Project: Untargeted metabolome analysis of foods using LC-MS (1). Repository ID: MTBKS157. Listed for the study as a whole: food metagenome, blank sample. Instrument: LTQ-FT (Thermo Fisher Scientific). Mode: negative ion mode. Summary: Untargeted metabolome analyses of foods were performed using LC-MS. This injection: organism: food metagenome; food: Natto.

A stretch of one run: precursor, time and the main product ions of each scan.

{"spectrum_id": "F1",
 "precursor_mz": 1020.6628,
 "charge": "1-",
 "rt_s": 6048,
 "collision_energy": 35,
 "peaks": {"1002.6230": 100,"678.5940": 20,"984.7244": 14,"452.4427": 6,"339.3317": 4,"776.6514": 4,"845.5619": 3,"794.6366": 2,"665.5424": 2,"436.4402": 1,"984.1046": 1,"323.1682": 1,"776.0190": 1,"683.4900": 1}}

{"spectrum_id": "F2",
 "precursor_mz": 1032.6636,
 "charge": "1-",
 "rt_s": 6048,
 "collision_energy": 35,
 "peaks": {"1014.6228": 100,"690.5183": 21,"996.6174": 13,"452.4450": 5,"339.2584": 4,"794.6163": 3,"857.5765": 3,"776.5737": 2,"665.5498": 2,"788.4482": 2,"323.2263": 1,"901.4640": 1,"683.5297": 1,"448.5509": 1}}

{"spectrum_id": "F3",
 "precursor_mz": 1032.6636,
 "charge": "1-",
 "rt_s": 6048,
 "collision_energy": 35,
 "peaks": {"1014.6777": 100,"1015.6301": 65,"690.5804": 19,"996.6223": 11,"691.5856": 9,"997.7463": 9,"339.3179": 6,"452.3978": 5,"665.5231": 3,"794.6274": 3,"776.5736": 3,"788.5685": 2,"857.6144": 2,"858.6960": 2}}

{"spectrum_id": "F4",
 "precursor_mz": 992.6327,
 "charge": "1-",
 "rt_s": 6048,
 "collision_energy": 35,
 "peaks": {"975.5884": 100,"976.6882": 32,"665.5474": 14,"957.6582": 11,"664.6276": 7,"651.5507": 4,"958.6877": 4,"666.6217": 3,"763.5575": 3,"339.3955": 3,"832.6183": 2,"652.5522": 2,"650.6388": 2,"781.5980": 2}}

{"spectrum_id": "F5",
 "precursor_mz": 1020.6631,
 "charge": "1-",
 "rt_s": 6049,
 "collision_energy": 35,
 "peaks": {"1002.6021": 100,"678.5594": 20,"984.6951": 15,"452.4056": 6,"339.3129": 5,"776.5993": 4,"665.5930": 3,"794.6378": 2,"845.6058": 2,"436.3704": 1,"321.3374": 1,"323.3269": 1,"889.6290": 1,"683.5647": 1}}

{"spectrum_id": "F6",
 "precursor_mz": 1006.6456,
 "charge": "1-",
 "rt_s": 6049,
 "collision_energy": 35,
 "peaks": {"989.5939": 100,"988.6315": 90,"664.5104": 21,"665.5107": 19,"971.5752": 14,"970.5813": 10,"452.3977": 6,"339.2448": 5,"323.1776": 3,"794.6234": 3,"453.4288": 3,"683.4916": 3,"832.7131": 2,"776.5375": 2}}

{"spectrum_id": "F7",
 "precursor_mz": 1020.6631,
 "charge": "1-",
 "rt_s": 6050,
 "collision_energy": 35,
 "peaks": {"1002.6750": 100,"1003.6340": 84,"678.6431": 23,"984.5883": 13,"679.5535": 12,"985.6022": 11,"339.2607": 8,"776.4666": 6,"452.3705": 6,"777.5472": 3,"665.4863": 3,"794.5391": 2,"845.5870": 2,"846.6360": 2}}

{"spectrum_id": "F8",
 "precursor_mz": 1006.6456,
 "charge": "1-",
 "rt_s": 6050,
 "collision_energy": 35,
 "peaks": {"989.6289": 100,"990.6089": 71,"665.5557": 16,"972.6921": 11,"971.5889": 11,"666.6370": 10,"664.5774": 7,"339.3051": 4,"452.3287": 3,"453.3813": 3,"340.2767": 3,"795.5193": 2,"832.6997": 2,"777.5967": 2}}

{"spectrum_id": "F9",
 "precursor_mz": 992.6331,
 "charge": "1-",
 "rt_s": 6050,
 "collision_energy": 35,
 "peaks": {"974.5587": 100,"664.5903": 21,"956.6207": 13,"650.5201": 6,"339.3380": 3,"452.4454": 3,"762.5089": 3,"780.5975": 2,"831.6134": 2,"422.4456": 2,"438.4015": 1,"651.4747": 1}}

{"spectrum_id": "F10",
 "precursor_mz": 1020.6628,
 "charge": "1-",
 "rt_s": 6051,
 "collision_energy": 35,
 "peaks": {"1002.5952": 100,"678.5438": 20,"984.5530": 14,"339.3477": 5,"452.3391": 5,"776.4540": 4,"794.6254": 3,"845.6196": 3,"665.5823": 2,"323.1858": 2,"889.5746": 1,"436.4167": 1,"940.7804": 1,"321.2855": 1}}

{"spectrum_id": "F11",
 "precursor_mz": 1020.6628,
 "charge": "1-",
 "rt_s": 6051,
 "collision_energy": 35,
 "peaks": {"1002.6049": 100,"1003.6299": 76,"678.5594": 23,"984.5946": 14,"679.6417": 11,"985.6519": 11,"339.3082": 6,"452.3860": 6,"776.4920": 6,"794.5415": 4,"845.5779": 3,"665.5073": 3,"777.5939": 3,"453.4350": 2}}

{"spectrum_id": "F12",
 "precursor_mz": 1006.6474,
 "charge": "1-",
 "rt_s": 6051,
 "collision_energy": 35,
 "peaks": {"988.6659": 100,"989.6401": 98,"664.5330": 24,"665.5295": 17,"971.5981": 15,"970.6438": 13,"339.3149": 7,"452.4495": 6,"762.4670": 4,"794.5195": 3,"776.4684": 3,"795.5802": 2,"831.6545": 2,"453.4185": 2}}

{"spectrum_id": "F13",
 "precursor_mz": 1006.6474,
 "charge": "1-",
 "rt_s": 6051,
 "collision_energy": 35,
 "peaks": {"989.6661": 100,"990.5946": 67,"665.5748": 16,"971.6167": 10,"972.7183": 8,"666.5995": 8,"664.5138": 7,"339.2925": 4,"453.4979": 3,"832.5505": 3,"452.5458": 3,"340.2621": 2,"795.4746": 2,"777.5577": 2}}

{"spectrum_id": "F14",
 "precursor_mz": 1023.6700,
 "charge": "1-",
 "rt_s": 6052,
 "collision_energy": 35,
 "peaks": {"1004.6532": 100,"1005.6144": 51,"986.6580": 12,"680.6164": 12,"679.5929": 8,"987.7393": 7,"681.6555": 4,"778.5146": 3,"339.2933": 3,"678.5670": 3,"453.4249": 3,"452.3876": 3,"796.5813": 2,"340.4102": 2}}

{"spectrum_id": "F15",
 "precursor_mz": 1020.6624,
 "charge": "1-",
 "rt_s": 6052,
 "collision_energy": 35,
 "peaks": {"1002.6147": 100,"1003.6229": 62,"678.5333": 23,"984.6965": 13,"679.5689": 9,"985.6782": 8,"339.2508": 6,"452.3983": 6,"776.4593": 5,"794.5154": 3,"845.6028": 2,"777.4615": 2,"453.3495": 2,"665.5508": 2}}

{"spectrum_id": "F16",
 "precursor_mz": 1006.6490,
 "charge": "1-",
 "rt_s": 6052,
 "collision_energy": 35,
 "peaks": {"989.6064": 100,"988.6257": 81,"664.5732": 22,"665.5295": 17,"971.5944": 13,"970.6147": 10,"452.3719": 5,"339.2502": 5,"832.5487": 2,"831.5841": 2,"795.5615": 2,"762.4238": 2,"794.5602": 2,"776.5785": 2}}

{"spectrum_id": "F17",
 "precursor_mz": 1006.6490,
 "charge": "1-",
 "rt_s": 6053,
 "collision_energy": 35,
 "peaks": {"990.5995": 100,"989.6360": 64,"972.7319": 14,"666.4873": 14,"665.5109": 13,"971.5619": 7,"664.5425": 6,"339.2517": 4,"340.2957": 3,"453.3551": 2,"778.4724": 2,"452.3422": 2,"795.5299": 2,"777.4999": 2}}

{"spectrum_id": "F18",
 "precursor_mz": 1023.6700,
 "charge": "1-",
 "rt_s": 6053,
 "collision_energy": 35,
 "peaks": {"1005.6470": 100,"1004.7333": 63,"680.5843": 14,"987.7026": 11,"1004.1108": 10,"679.5734": 9,"681.6508": 8,"986.6575": 8,"453.4771": 3,"678.5603": 3,"778.5358": 3,"339.2709": 3,"452.2991": 3,"340.2651": 3}}

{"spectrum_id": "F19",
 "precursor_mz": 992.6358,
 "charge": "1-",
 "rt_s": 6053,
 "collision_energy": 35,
 "peaks": {"974.5875": 100,"664.6056": 21,"956.5485": 12,"650.5315": 5,"452.3091": 4,"762.6047": 3,"339.3209": 3,"780.6864": 2,"831.6938": 2,"973.4067": 2,"651.4822": 1,"972.1442": 1,"761.9883": 1}}

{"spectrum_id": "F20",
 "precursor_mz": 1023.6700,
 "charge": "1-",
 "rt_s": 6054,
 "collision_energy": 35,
 "peaks": {"1004.6300": 100,"1005.6544": 65,"680.6199": 14,"986.5948": 12,"679.6665": 11,"987.6996": 8,"681.6382": 5,"778.5468": 4,"453.3975": 3,"678.5674": 3,"667.6136": 3,"796.5544": 3,"339.2596": 3,"452.3791": 2}}

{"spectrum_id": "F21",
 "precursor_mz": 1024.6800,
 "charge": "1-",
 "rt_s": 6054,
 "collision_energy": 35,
 "peaks": {"1006.6365": 100,"1005.7341": 71,"988.7076": 10,"681.5821": 9,"680.5730": 9,"1004.8308": 8,"987.4368": 7,"679.5807": 6,"682.6906": 4,"779.4832": 4,"452.4025": 3,"778.5375": 2,"339.2294": 2,"797.5859": 2}}

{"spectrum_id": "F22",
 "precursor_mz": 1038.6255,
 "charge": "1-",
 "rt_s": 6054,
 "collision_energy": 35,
 "peaks": {"1020.5659": 100,"1002.7034": 15,"710.4579": 9,"696.4639": 5,"692.6459": 3,"339.2258": 3,"780.3805": 3,"470.3964": 3,"798.4572": 2,"1002.0934": 2,"669.3986": 2,"794.5399": 2,"877.5583": 1,"958.7595": 1}}

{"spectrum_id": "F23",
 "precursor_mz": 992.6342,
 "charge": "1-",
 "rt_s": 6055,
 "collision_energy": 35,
 "peaks": {"974.5688": 100,"664.5563": 18,"956.6298": 15,"452.4518": 4,"780.5446": 3,"762.5794": 2,"971.9611": 2,"666.4433": 2,"650.6378": 2,"651.5974": 1,"453.5125": 1,"667.4431": 1}}

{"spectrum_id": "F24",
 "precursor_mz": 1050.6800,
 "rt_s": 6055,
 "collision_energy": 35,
 "peaks": {"1032.7012": 100,"1032.0009": 42,"818.4459": 26,"836.7325": 23,"795.4547": 17,"452.3574": 12,"776.6151": 12,"339.3600": 11,"1014.6290": 11,"321.2502": 9,"777.3254": 5,"708.6134": 4,"531.4344": 4,"746.3518": 4}}

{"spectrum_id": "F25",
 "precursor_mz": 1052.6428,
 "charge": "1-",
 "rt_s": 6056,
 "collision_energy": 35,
 "peaks": {"1034.5420": 100,"1016.5466": 14,"692.6301": 10,"710.4905": 9,"452.3420": 3,"357.2766": 3,"683.5236": 3,"794.5463": 2,"470.4046": 2,"812.5620": 2,"339.3402": 2,"877.4608": 2,"921.7250": 1,"701.4973": 1}}

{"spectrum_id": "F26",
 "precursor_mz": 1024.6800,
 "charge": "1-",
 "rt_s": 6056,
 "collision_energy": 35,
 "peaks": {"1006.5453": 100,"988.6978": 12,"680.5953": 7,"681.6316": 5,"682.6418": 4,"1004.6692": 4,"679.5119": 2,"780.6335": 2,"797.6998": 2,"453.4051": 2,"778.6416": 2,"454.3877": 2,"779.5733": 2,"340.3036": 2}}

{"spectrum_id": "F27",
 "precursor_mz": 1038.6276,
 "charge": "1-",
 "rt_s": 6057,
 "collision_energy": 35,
 "peaks": {"1020.5815": 100,"1002.5640": 14,"710.6001": 10,"339.2659": 4,"692.6724": 4,"696.5075": 3,"780.4232": 3,"798.4469": 3,"470.3271": 3,"877.5673": 2,"990.5723": 2,"669.5616": 1,"808.3870": 1,"958.5566": 1}}

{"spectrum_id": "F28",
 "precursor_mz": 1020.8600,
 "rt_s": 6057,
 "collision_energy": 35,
 "peaks": {"1002.6018": 100,"678.6114": 22,"984.5793": 15,"1003.6917": 9,"452.4091": 7,"776.3824": 5,"339.2714": 5,"794.4092": 4,"845.5853": 3,"665.4559": 3,"323.2507": 1,"683.4247": 1,"436.5003": 1,"801.6371": 1}}

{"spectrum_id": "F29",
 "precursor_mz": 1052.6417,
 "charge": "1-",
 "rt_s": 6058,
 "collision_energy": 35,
 "peaks": {"1034.6122": 100,"1016.6091": 12,"710.5780": 9,"692.6642": 7,"357.3653": 2,"812.5745": 2,"339.2499": 2,"877.7111": 2,"794.5413": 2,"683.4994": 2,"470.2707": 1,"452.2807": 1,"701.3943": 1}}

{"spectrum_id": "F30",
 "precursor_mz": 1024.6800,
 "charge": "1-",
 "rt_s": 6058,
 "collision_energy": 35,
 "peaks": {"1005.7570": 100,"1006.6635": 61,"987.6466": 12,"681.5695": 11,"988.7419": 9,"1004.9285": 8,"680.6349": 8,"679.6905": 5,"682.6342": 3,"340.3805": 3,"454.4402": 3,"453.4865": 2,"779.4493": 2,"1003.6541": 2}}

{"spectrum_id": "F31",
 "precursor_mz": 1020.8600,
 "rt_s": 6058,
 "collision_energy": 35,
 "peaks": {"1002.5972": 100,"678.5825": 18,"984.6317": 15,"1003.7104": 6,"452.3731": 5,"776.4556": 5,"339.2527": 4,"794.5833": 3,"845.6853": 2,"665.5510": 2,"323.2451": 2}}

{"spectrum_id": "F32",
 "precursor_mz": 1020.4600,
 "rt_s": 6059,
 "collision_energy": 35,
 "peaks": {"1002.7212": 100,"678.6636": 22,"984.6721": 14,"452.3731": 7,"339.3234": 5,"776.5377": 5,"794.5903": 3,"665.5472": 2,"845.6593": 2,"323.2453": 2,"436.5058": 2,"321.2137": 1,"889.5945": 1,"683.6177": 1}}

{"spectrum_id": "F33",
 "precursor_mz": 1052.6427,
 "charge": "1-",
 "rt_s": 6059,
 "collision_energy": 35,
 "peaks": {"1034.6223": 100,"1016.6672": 10,"692.5737": 10,"710.4479": 8,"357.1947": 3,"812.5352": 3,"794.6366": 2,"339.3177": 2,"470.4280": 2,"701.3877": 2,"323.2369": 2,"808.0355": 1,"877.7432": 1,"450.4620": 1}}

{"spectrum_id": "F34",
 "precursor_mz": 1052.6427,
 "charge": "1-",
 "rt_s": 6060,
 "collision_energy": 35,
 "peaks": {"1035.7029": 100,"1034.5869": 44,"1017.6396": 11,"710.6612": 6,"693.6777": 6,"711.6441": 4,"1016.9554": 4,"692.4497": 3,"795.5382": 3,"339.3552": 2,"922.5050": 2,"683.4400": 2,"878.8010": 2,"357.1746": 2}}

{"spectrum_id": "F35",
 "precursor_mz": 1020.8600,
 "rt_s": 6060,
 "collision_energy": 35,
 "peaks": {"1002.6342": 100,"678.5248": 21,"984.6274": 12,"1003.6633": 6,"339.3050": 4,"776.4642": 4,"452.4604": 4,"665.4770": 2,"794.6608": 2,"323.2946": 2,"845.5870": 2,"683.4894": 1}}

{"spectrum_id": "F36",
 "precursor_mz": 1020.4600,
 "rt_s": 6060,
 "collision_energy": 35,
 "peaks": {"1002.6000": 100,"678.5828": 23,"984.6189": 14,"339.3001": 6,"452.4850": 5,"776.4588": 4,"845.7192": 3,"794.6029": 3,"323.2592": 2,"665.4537": 2,"940.5350": 2,"683.4865": 2,"1003.2799": 1}}

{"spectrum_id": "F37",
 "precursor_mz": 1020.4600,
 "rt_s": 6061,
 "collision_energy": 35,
 "peaks": {"1002.6241": 100,"678.5425": 21,"984.6354": 14,"452.4352": 6,"339.3609": 5,"776.4908": 5,"794.5807": 3,"845.7031": 2,"665.6100": 2,"976.7684": 1,"323.2983": 1,"436.5225": 1,"889.6942": 1}}

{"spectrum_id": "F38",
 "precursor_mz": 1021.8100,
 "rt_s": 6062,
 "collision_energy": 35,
 "peaks": {"1003.6313": 100,"985.5664": 13,"679.5403": 11,"678.6542": 8,"452.3471": 4,"777.6174": 3,"846.6938": 3,"339.2680": 3,"453.3214": 2,"795.6979": 2,"666.6017": 2,"776.7117": 2,"1004.5928": 1,"340.2914": 1}}

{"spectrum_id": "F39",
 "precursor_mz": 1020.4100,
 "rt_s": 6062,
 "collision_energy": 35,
 "peaks": {"1002.6355": 100,"678.5862": 17,"984.6101": 15,"452.4257": 6,"339.2985": 4,"776.4314": 3,"665.6321": 3,"845.6316": 3,"794.5879": 2,"321.3395": 2,"323.3360": 1}}

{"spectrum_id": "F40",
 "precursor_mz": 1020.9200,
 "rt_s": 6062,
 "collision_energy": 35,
 "peaks": {"1002.6046": 100,"678.5635": 21,"984.6224": 12,"1003.5891": 7,"452.3574": 6,"339.2491": 5,"776.5042": 4,"794.6411": 4,"665.4970": 3,"845.7068": 3,"683.5674": 1,"985.6011": 1,"323.2719": 1,"976.7831": 1}}

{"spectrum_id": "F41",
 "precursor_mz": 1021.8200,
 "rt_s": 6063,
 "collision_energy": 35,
 "peaks": {"1003.6980": 100,"1003.0853": 16,"985.6255": 15,"679.6254": 13,"678.6501": 9,"777.5598": 4,"339.3081": 4,"452.3804": 3,"1004.6353": 2,"795.5006": 2,"453.4271": 2,"794.5997": 2,"846.6581": 2,"666.5836": 2}}

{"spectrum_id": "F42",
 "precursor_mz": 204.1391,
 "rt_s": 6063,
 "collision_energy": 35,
 "peaks": {"160.9220": 100,"118.9385": 59}}

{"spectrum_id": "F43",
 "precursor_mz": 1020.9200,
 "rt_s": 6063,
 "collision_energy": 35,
 "peaks": {"1002.6484": 100,"678.5518": 21,"984.6169": 14,"1003.6550": 9,"452.4615": 6,"339.3004": 5,"776.5944": 4,"794.5793": 3,"665.4786": 3,"845.6731": 3,"436.4621": 2,"889.6958": 1,"323.2657": 1,"922.7650": 1}}

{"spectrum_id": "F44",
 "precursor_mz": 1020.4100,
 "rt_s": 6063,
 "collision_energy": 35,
 "peaks": {"1002.6296": 100,"678.5102": 18,"984.5723": 15,"339.3392": 7,"452.3613": 6,"776.4136": 6,"665.4921": 3,"794.5907": 2,"845.6586": 2,"323.2761": 2,"976.7219": 2,"321.2283": 1,"683.6489": 1,"889.5094": 1}}

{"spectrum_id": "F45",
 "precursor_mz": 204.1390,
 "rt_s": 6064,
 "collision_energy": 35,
 "peaks": {"171.9214": 100}}

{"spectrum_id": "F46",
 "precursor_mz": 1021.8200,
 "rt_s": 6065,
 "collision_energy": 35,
 "peaks": {"1003.5789": 100,"985.5664": 14,"679.6393": 10,"678.7389": 8,"339.2520": 3,"777.5408": 3,"452.3887": 3,"340.2689": 3,"846.6149": 2,"1004.6504": 2,"453.3461": 2,"776.4823": 2,"795.5383": 1,"941.7308": 1}}

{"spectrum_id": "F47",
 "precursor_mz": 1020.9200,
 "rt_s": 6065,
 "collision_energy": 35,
 "peaks": {"1002.6172": 100,"678.5199": 18,"984.5918": 13,"1003.6909": 9,"452.3398": 5,"776.5031": 5,"339.3261": 4,"665.5582": 2,"845.5927": 2,"794.6704": 2,"683.5764": 2,"323.2388": 1,"985.6320": 1,"321.1959": 1}}

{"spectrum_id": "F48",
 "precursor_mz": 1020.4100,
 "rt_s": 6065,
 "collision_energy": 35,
 "peaks": {"1002.6278": 100,"678.5304": 18,"984.6483": 14,"452.3719": 5,"339.3286": 4,"776.4978": 4,"845.6989": 3,"794.6215": 2,"665.5486": 2,"323.1328": 2,"436.4536": 1,"889.5465": 1}}

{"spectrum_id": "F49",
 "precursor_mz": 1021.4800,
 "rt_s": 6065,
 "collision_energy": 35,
 "peaks": {"1002.6720": 100,"1003.7280": 52,"678.5892": 20,"984.6420": 15,"985.5830": 7,"679.6523": 7,"452.3705": 6,"339.2953": 6,"776.4918": 5,"794.5569": 4,"665.5222": 3,"683.5397": 2,"845.6554": 2,"777.5698": 2}}

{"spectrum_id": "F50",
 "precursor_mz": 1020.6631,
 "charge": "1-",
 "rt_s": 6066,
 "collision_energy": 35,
 "peaks": {"1003.6709": 100,"1004.7004": 82,"679.5493": 17,"985.6097": 12,"986.7856": 12,"680.5829": 10,"678.5718": 8,"339.2405": 5,"777.5013": 4,"453.4073": 3,"795.5770": 3,"452.3546": 3,"340.3883": 3,"666.5527": 2}}

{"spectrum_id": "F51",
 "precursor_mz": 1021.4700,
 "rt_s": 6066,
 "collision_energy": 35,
 "peaks": {"1002.6375": 100,"1003.6139": 50,"678.5536": 22,"984.5889": 12,"985.6530": 9,"339.2219": 8,"679.4823": 6,"776.5216": 4,"452.4350": 4,"665.5060": 3,"794.6887": 2,"453.4369": 2,"683.4817": 2,"321.0728": 2}}

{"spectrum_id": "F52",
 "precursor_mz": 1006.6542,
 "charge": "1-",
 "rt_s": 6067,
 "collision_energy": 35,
 "peaks": {"989.7444": 100,"989.1130": 32,"971.6467": 14,"664.5803": 7,"665.5007": 6,"455.5579": 6,"763.4106": 5,"781.3740": 4,"339.3990": 3,"945.9734": 3,"876.5907": 2,"680.9569": 2,"683.2014": 2,"454.3642": 2}}

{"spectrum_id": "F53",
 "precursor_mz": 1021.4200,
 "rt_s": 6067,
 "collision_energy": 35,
 "peaks": {"1002.6206": 100,"1003.6350": 48,"678.5382": 21,"984.6116": 12,"679.6315": 7,"985.5645": 6,"339.2811": 6,"452.3582": 5,"776.4606": 5,"794.5547": 4,"845.6460": 2,"777.4852": 2,"323.3258": 2,"976.5752": 1}}

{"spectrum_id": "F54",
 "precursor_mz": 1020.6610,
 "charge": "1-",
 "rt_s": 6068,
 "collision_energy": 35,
 "peaks": {"1003.6731": 100,"1004.6230": 65,"679.5480": 17,"985.6205": 13,"986.6339": 8,"678.5756": 7,"680.5419": 6,"777.5854": 4,"339.3046": 3,"453.4461": 3,"795.4865": 3,"452.3982": 3,"340.3331": 2,"666.5465": 2}}

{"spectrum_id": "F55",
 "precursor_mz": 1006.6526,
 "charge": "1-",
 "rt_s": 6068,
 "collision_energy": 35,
 "peaks": {"988.6760": 100,"664.5223": 14,"970.6709": 8,"339.2969": 5,"831.5541": 4,"452.4223": 3,"794.4993": 2,"665.4417": 2,"780.5323": 2,"438.3797": 2,"776.4916": 2,"681.0280": 1,"682.0493": 1,"682.6988": 1}}

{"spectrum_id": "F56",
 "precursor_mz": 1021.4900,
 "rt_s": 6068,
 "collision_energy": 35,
 "peaks": {"1002.6273": 100,"1003.7072": 48,"678.5228": 18,"984.6433": 15,"985.6932": 7,"679.5454": 7,"339.2298": 7,"776.5415": 5,"452.4166": 5,"794.5343": 2,"665.5390": 2,"777.5240": 2,"683.4553": 1,"436.3349": 1}}

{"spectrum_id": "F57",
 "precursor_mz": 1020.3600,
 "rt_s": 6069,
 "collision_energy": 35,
 "peaks": {"1002.7212": 100,"678.5372": 21,"984.5547": 14,"452.4731": 5,"776.4410": 5,"339.2565": 4,"665.6364": 2,"845.6423": 2,"794.6654": 2,"683.5333": 1,"323.2646": 1,"958.7466": 1}}

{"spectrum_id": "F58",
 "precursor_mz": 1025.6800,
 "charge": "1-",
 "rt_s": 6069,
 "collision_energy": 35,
 "peaks": {"1007.6267": 100,"1006.6697": 32,"1005.6235": 10,"989.6814": 10,"682.6112": 7,"681.6520": 5,"988.7163": 5,"455.4170": 4,"779.5602": 4,"680.4738": 3,"340.2868": 3,"1004.7397": 3,"778.3015": 3,"341.3520": 2}}

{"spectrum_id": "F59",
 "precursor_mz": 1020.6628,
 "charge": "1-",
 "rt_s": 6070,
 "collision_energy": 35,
 "peaks": {"1003.6476": 100,"1004.6927": 47,"679.5330": 16,"985.6200": 13,"678.5917": 7,"986.6194": 6,"680.5963": 5,"339.2586": 4,"777.5458": 3,"452.4399": 3,"453.4023": 3,"340.3812": 3,"795.5657": 2,"666.5716": 2}}

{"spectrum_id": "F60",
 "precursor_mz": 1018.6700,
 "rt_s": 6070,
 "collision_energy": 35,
 "peaks": {"714.7313": 100,"627.4528": 78,"323.3263": 36,"694.5822": 18}}

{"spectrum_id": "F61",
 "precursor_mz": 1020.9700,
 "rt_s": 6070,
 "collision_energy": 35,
 "peaks": {"1002.6150": 100,"678.5341": 19,"984.5762": 15,"1003.6869": 14,"339.1819": 5,"452.3788": 5,"776.4588": 4,"679.6448": 2,"794.5063": 2,"985.6865": 2,"665.4615": 2,"889.4695": 2,"845.8461": 1,"323.2517": 1}}

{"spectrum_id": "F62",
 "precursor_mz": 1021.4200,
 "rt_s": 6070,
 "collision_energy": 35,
 "peaks": {"1002.6200": 100,"1003.6650": 54,"678.5371": 21,"984.6006": 15,"985.6649": 7,"679.5651": 7,"339.3309": 6,"452.3181": 6,"776.4913": 4,"665.4810": 3,"845.6560": 2,"323.2227": 2,"794.5171": 2,"453.4097": 2}}

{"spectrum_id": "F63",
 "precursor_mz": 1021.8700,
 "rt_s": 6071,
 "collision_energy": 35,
 "peaks": {"1003.6135": 100,"985.6814": 11,"679.6036": 10,"678.5616": 7,"452.3888": 4,"777.5382": 3,"339.3220": 3,"1004.6787": 2,"795.5453": 2,"846.7379": 2,"794.6191": 2,"340.2445": 1,"453.5208": 1,"437.2999": 1}}

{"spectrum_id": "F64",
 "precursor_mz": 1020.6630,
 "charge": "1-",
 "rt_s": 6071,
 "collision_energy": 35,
 "peaks": {"1002.6187": 100,"678.6255": 18,"984.5720": 13,"776.4158": 5,"452.4486": 5,"339.3390": 5,"845.6365": 3,"794.4736": 2,"665.5121": 2,"323.1936": 1,"889.5811": 1,"940.7626": 1}}

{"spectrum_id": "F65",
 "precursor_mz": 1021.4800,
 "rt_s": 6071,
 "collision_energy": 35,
 "peaks": {"1002.6293": 100,"1003.6327": 42,"678.5718": 21,"984.6017": 13,"679.5311": 9,"985.7136": 7,"339.2881": 6,"452.3134": 5,"776.4795": 4,"794.4624": 3,"453.4211": 2,"845.5438": 2,"665.5922": 2,"777.5336": 2}}

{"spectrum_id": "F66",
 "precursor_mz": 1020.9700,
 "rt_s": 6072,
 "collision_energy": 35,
 "peaks": {"1002.6069": 100,"678.6072": 20,"1003.6282": 16,"984.6311": 13,"339.3208": 4,"452.4196": 4,"776.5038": 4,"794.5024": 2,"679.6239": 2,"845.6367": 2,"985.6464": 2,"665.4601": 1,"323.3918": 1,"436.4330": 1}}

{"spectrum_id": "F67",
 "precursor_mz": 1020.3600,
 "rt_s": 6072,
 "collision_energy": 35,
 "peaks": {"1002.6113": 100,"678.5710": 22,"984.6648": 16,"452.3480": 6,"776.5667": 6,"339.3245": 5,"665.5715": 2,"845.6727": 2,"794.6748": 2,"323.2686": 1,"321.0924": 1,"436.4742": 1}}

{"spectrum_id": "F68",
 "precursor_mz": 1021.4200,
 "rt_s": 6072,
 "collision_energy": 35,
 "peaks": {"1002.6169": 100,"1003.6381": 51,"678.5650": 22,"984.6257": 13,"985.6765": 8,"452.3594": 7,"679.5253": 7,"339.3246": 6,"776.4294": 5,"794.5081": 3,"665.5404": 3,"453.4793": 2,"777.4493": 2,"323.2580": 2}}

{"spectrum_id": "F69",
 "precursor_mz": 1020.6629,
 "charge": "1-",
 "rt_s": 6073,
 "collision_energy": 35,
 "peaks": {"1002.6193": 100,"678.5674": 19,"984.5750": 11,"452.3631": 5,"339.2534": 5,"776.6191": 3,"794.6556": 3,"665.5513": 2,"845.5017": 2,"775.9852": 1,"323.2160": 1,"683.5660": 1,"321.2616": 1}}

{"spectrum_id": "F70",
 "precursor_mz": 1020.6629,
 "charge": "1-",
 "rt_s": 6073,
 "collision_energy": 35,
 "peaks": {"1002.6506": 100,"1003.7026": 89,"678.5595": 23,"679.5966": 11,"985.7043": 11,"984.5923": 10,"339.3598": 7,"452.3393": 6,"776.4122": 6,"777.4061": 4,"453.3478": 4,"794.6912": 3,"665.6021": 2,"323.1912": 2}}

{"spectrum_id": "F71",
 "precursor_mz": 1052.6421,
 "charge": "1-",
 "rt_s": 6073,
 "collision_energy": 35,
 "peaks": {"1035.6217": 100,"1034.6738": 71,"710.5548": 12,"1017.5771": 10,"711.5562": 9,"684.3014": 6,"339.3734": 6,"813.9149": 4,"877.6453": 4,"809.6115": 3,"683.5546": 3,"794.5156": 3,"471.3271": 2,"1016.3867": 2}}

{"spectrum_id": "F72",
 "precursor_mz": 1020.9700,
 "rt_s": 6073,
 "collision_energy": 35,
 "peaks": {"1002.5984": 100,"678.4800": 19,"1003.6389": 16,"984.5896": 13,"776.4814": 6,"339.3521": 6,"452.4269": 5,"665.4969": 3,"845.5760": 3,"794.5470": 3,"985.6411": 3,"679.5131": 3,"323.3137": 2,"683.4836": 2}}

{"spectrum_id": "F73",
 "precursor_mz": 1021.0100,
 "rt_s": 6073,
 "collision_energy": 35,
 "peaks": {"1002.6415": 100,"1003.6123": 19,"678.5426": 18,"984.5966": 10,"339.3021": 6,"452.3256": 4,"679.5906": 3,"776.5237": 3,"985.5850": 2,"794.6149": 2,"665.3519": 2,"323.2381": 2,"436.4720": 1,"777.6470": 1}}

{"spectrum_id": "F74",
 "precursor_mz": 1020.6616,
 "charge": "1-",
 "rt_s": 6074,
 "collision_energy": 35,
 "peaks": {"1002.6681": 100,"678.5138": 21,"984.6045": 11,"776.5564": 5,"339.3095": 5,"452.3969": 4,"794.4574": 3,"665.5402": 2,"845.6918": 2,"321.3274": 1,"323.1281": 1,"663.2614": 1}}

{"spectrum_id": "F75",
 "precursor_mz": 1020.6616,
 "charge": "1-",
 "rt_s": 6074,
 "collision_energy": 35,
 "peaks": {"1003.6335": 100,"1002.6257": 81,"678.5804": 22,"679.6290": 15,"985.6848": 15,"984.6058": 9,"452.3788": 6,"339.3176": 6,"777.4843": 4,"776.4493": 4,"453.3989": 3,"846.7301": 2,"795.5144": 2,"323.3003": 2}}

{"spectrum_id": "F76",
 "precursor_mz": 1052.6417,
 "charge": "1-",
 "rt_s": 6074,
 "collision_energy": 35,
 "peaks": {"1035.5618": 100,"1034.5909": 66,"710.5573": 19,"1016.3997": 13,"470.5379": 10,"1017.9220": 10,"339.2268": 9,"812.1086": 7,"701.5652": 7,"711.6393": 6,"877.5201": 5,"472.2005": 4,"808.0294": 3,"813.2966": 3}}

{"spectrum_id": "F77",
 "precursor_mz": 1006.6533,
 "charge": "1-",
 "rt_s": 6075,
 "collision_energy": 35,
 "peaks": {"988.5881": 100,"664.6191": 14,"970.5925": 14,"339.3282": 7,"875.8047": 3,"452.3865": 3,"762.3939": 2,"794.7515": 2,"681.5842": 2,"831.3409": 2,"776.4850": 2,"665.4578": 1,"438.4681": 1,"323.3105": 1}}

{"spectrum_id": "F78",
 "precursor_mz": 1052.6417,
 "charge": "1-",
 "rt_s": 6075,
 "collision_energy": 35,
 "peaks": {"1036.6707": 100,"1035.6084": 85,"1018.6147": 16,"711.5455": 13,"1017.4971": 11,"712.6539": 10,"710.5299": 6,"339.2153": 6,"470.3560": 3,"471.3902": 3,"813.5402": 3,"795.5900": 3,"878.6931": 2,"810.4232": 2}}

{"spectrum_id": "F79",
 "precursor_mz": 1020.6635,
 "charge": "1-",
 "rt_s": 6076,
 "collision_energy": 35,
 "peaks": {"1002.6929": 100,"1003.6484": 98,"678.5995": 22,"679.6287": 17,"985.6962": 16,"984.6744": 11,"452.3400": 7,"339.2285": 7,"776.6040": 6,"777.5474": 4,"794.4008": 4,"665.6137": 3,"845.5242": 3,"453.3616": 2}}

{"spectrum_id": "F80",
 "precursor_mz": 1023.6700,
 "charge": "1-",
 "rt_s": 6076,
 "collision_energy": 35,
 "peaks": {"1004.6594": 100,"1005.6348": 41,"680.6018": 12,"986.6450": 11,"679.6063": 9,"987.6375": 6,"678.6529": 4,"453.3592": 3,"681.5945": 3,"778.5518": 3,"339.3033": 2,"777.6306": 2,"454.4320": 2,"340.3960": 2}}

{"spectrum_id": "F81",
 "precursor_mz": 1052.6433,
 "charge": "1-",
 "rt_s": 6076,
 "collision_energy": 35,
 "peaks": {"1035.5844": 100,"1036.5814": 55,"1017.5757": 16,"711.5233": 12,"1018.6558": 10,"712.6417": 7,"710.5853": 6,"339.2824": 4,"470.4005": 4,"813.5021": 3,"795.5049": 3,"471.3873": 3,"340.3448": 2,"878.5643": 2}}

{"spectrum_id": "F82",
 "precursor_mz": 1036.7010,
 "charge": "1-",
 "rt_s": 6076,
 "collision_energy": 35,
 "peaks": {"1018.6377": 100,"694.5593": 13,"1000.5638": 8,"792.3884": 4,"452.4612": 4,"339.2771": 3,"905.5609": 2,"861.8262": 2,"665.5137": 1}}

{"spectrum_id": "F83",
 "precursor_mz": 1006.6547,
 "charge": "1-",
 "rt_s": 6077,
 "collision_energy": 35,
 "peaks": {"988.7169": 100,"664.5872": 22,"970.6790": 12,"988.1040": 10,"339.2008": 6,"665.6278": 3,"831.5093": 2,"762.5656": 2,"794.6019": 2,"766.5245": 2,"452.3596": 2,"678.6833": 2,"944.5872": 2,"321.2250": 1}}

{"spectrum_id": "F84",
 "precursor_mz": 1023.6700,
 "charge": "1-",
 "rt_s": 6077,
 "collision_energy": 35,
 "peaks": {"1004.6536": 100,"1005.7424": 37,"986.6085": 12,"680.5751": 10,"679.5927": 8,"987.7343": 5,"778.4934": 3,"678.6025": 2,"681.6147": 2,"453.3774": 2,"339.2628": 2,"340.3289": 2,"796.5679": 2,"777.5651": 2}}

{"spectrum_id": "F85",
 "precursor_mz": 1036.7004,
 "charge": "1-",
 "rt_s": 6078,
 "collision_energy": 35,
 "peaks": {"1018.6108": 100,"694.5906": 12,"1000.7512": 8,"452.3580": 3,"792.4830": 3,"861.7249": 2,"339.3876": 2,"905.6649": 1,"665.5104": 1}}

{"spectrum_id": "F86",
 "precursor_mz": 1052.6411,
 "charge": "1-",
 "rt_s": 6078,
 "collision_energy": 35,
 "peaks": {"1036.6025": 100,"1035.6019": 91,"1018.5497": 18,"711.5483": 16,"1017.5920": 14,"712.6263": 9,"710.5981": 6,"339.2596": 5,"470.3391": 5,"471.4890": 4,"813.5382": 3,"340.2808": 3,"814.4175": 3,"795.5525": 2}}

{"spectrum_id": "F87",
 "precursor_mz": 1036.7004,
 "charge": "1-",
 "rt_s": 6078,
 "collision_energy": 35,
 "peaks": {"1019.6592": 100,"1018.6624": 93,"694.5870": 15,"695.5994": 10,"1001.6516": 9,"1000.6661": 6,"792.4482": 5,"452.3363": 4,"793.3965": 3,"339.2816": 3,"862.6289": 2,"861.6594": 2,"453.4663": 2,"665.3897": 2}}

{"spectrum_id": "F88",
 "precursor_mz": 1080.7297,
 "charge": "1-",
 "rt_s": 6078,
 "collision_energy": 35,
 "peaks": {"1062.6967": 100,"452.3405": 19,"710.5641": 13,"339.2364": 11,"864.4653": 10,"1044.7292": 7,"882.5183": 6,"836.5201": 3,"738.5892": 3,"512.4479": 2,"822.3979": 2,"321.2030": 2,"494.4096": 2,"808.5190": 1}}

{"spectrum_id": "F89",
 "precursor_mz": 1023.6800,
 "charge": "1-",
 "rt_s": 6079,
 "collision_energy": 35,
 "peaks": {"1004.6851": 100,"1005.6187": 28,"986.7228": 12,"680.6318": 10,"679.6489": 7,"987.7271": 4,"678.7246": 4,"778.5422": 3,"681.6066": 2,"453.4081": 2,"339.3163": 2,"340.3059": 2,"777.5627": 2,"452.4162": 2}}

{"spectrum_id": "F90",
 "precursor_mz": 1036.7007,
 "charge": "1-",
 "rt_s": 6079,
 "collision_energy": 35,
 "peaks": {"1018.6340": 100,"694.6689": 13,"1000.7793": 7,"452.3695": 3,"792.4526": 3,"861.6497": 3,"339.3547": 2,"905.5750": 2,"1000.1475": 2,"683.5251": 1}}

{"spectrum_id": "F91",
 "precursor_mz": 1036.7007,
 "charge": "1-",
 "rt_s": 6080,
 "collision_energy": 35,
 "peaks": {"1018.6675": 100,"1019.6576": 80,"694.5675": 14,"1001.7855": 6,"695.5995": 6,"452.3759": 4,"1000.6642": 4,"792.4233": 4,"339.3320": 3,"793.4463": 3,"905.6138": 2,"861.6235": 2,"862.5625": 2,"453.4196": 2}}
